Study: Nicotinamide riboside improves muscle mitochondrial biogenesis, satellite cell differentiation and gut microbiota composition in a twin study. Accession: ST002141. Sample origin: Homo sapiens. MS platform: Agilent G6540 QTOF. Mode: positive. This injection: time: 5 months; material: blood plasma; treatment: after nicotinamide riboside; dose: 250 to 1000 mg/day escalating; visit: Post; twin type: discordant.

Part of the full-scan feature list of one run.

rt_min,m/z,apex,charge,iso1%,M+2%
1.90,181.071,8.9e2,-,-,-
1.90,293.074,7.0e2,-,-,-
1.90,659.512,5.4e2,-,-,-
1.90,703.571,5.4e2,-,-,-
1.90,672.526,5.2e2,-,-,-
1.90,562.346,5.2e2,-,-,-
1.90,708.501,4.9e2,-,-,-
1.90,688.520,4.6e2,-,-,-
1.90,115.086,4.2e2,-,-,-
1.90,340.354,4.1e2,-,-,-
1.91,143.154,1.2e3,-,-,-
1.91,199.085,1.0e3,-,-,-
1.91,378.326,7.9e2,-,-,-
1.91,309.298,6.0e2,-,-,-
1.91,100.050,4.5e2,-,-,-
1.91,283.177,4.3e2,-,-,-
1.92,476.276,1.3e3,-,-,-
1.92,243.204,5.5e2,-,-,-
1.92,133.077,5.4e2,-,-,-
1.92,312.160,5.1e2,-,-,-
1.93,299.140,7.4e2,-,-,-
1.93,364.308,4.8e2,-,-,-
1.93,343.297,4.5e2,-,-,-
1.94,565.567,6.5e2,-,-,-
1.94,301.117,6.2e2,-,-,-
1.94,112.039,4.5e2,-,-,-
1.94,484.399,4.1e2,-,-,-
1.95,384.347,1.4e3,-,-,-
1.95,313.155,6.7e2,-,-,-
1.95,365.345,5.9e2,-,-,-
1.95,150.126,4.3e2,-,-,-
1.95,301.120,3.7e2,-,-,-
1.96,175.079,8.9e2,-,-,-
1.96,310.164,7.3e2,-,-,-
1.96,272.234,7.1e2,-,-,-
1.96,490.286,6.2e2,-,-,-
1.96,536.332,4.5e2,-,-,-
1.96,145.076,4.1e2,-,-,-
1.97,570.256,9.2e2,-,-,-
1.97,1073.560,7.9e2,-,-,-
1.97,396.357,5.3e2,-,-,-
1.97,625.206,4.6e2,-,-,-
1.97,213.146,4.4e2,-,-,-
1.97,178.158,4.3e2,-,-,-
1.97,410.345,4.0e2,-,-,-
1.97,206.119,4.0e2,-,-,-
1.98,1051.577,1.5e3,1,69,-
1.98,564.247,1.3e3,1,39,-
1.98,141.101,3.9e2,-,-,-
1.98,530.321,3.8e2,-,-,-
1.99,1049.557,4.9e2,-,-,-
1.99,364.143,4.8e2,-,-,-
1.99,429.338,4.6e2,-,-,-
1.99,688.517,3.9e2,-,-,-
2.00,1027.578,1.2e3,1,62,36
2.00,446.259,1.1e3,-,-,-
2.00,322.285,6.8e2,-,-,-
2.00,386.123,5.6e2,-,-,-
2.00,206.190,4.3e2,-,-,-
2.00,361.270,3.9e2,-,-,-
2.01,1003.575,1.1e3,-,-,-
2.01,540.251,6.6e2,-,-,-
2.01,546.255,5.8e2,-,-,-
2.01,172.098,4.8e2,-,-,-
2.02,402.234,1.8e3,1,29,-
2.02,353.169,1.2e3,-,-,-
2.02,347.315,4.5e2,-,-,-
2.02,406.202,4.1e2,-,-,-
2.02,111.091,4.1e2,-,-,-
2.02,89.060,4.0e2,-,-,-
2.02,585.480,3.7e2,-,-,-
2.03,601.267,7.6e2,-,-,-
2.03,169.134,7.1e2,-,-,-
2.03,229.198,6.8e2,-,-,-
2.03,1005.593,5.0e2,-,-,-
2.03,224.128,4.7e2,-,-,-
2.03,601.214,4.3e2,-,-,-
2.03,176.143,4.2e2,-,-,-
2.04,139.123,1.7e3,-,-,-
2.04,186.113,1.2e3,-,-,-
2.04,195.185,7.4e2,-,-,-
2.04,541.450,6.3e2,-,-,-
2.04,528.434,4.7e2,-,-,-
2.04,157.170,4.4e2,-,-,-
2.05,395.356,1.5e3,-,-,-
2.05,128.071,8.8e2,-,-,-
2.05,156.113,4.2e2,-,-,-
2.05,150.126,3.9e2,-,-,-
2.06,520.280,5.7e2,-,-,-
2.06,365.344,5.5e2,-,-,-
2.06,983.601,4.8e2,-,-,-
2.07,210.161,7.4e2,-,-,-
2.07,521.339,6.1e2,-,-,-
2.07,440.385,5.0e2,-,-,-
2.08,364.306,4.9e2,-,-,-
2.08,396.357,4.4e2,-,-,-
2.08,484.407,3.7e2,-,-,-
2.09,159.149,2.2e3,-,-,-
2.09,248.093,2.2e3,1,25,-
2.09,378.178,1.4e3,-,-,-
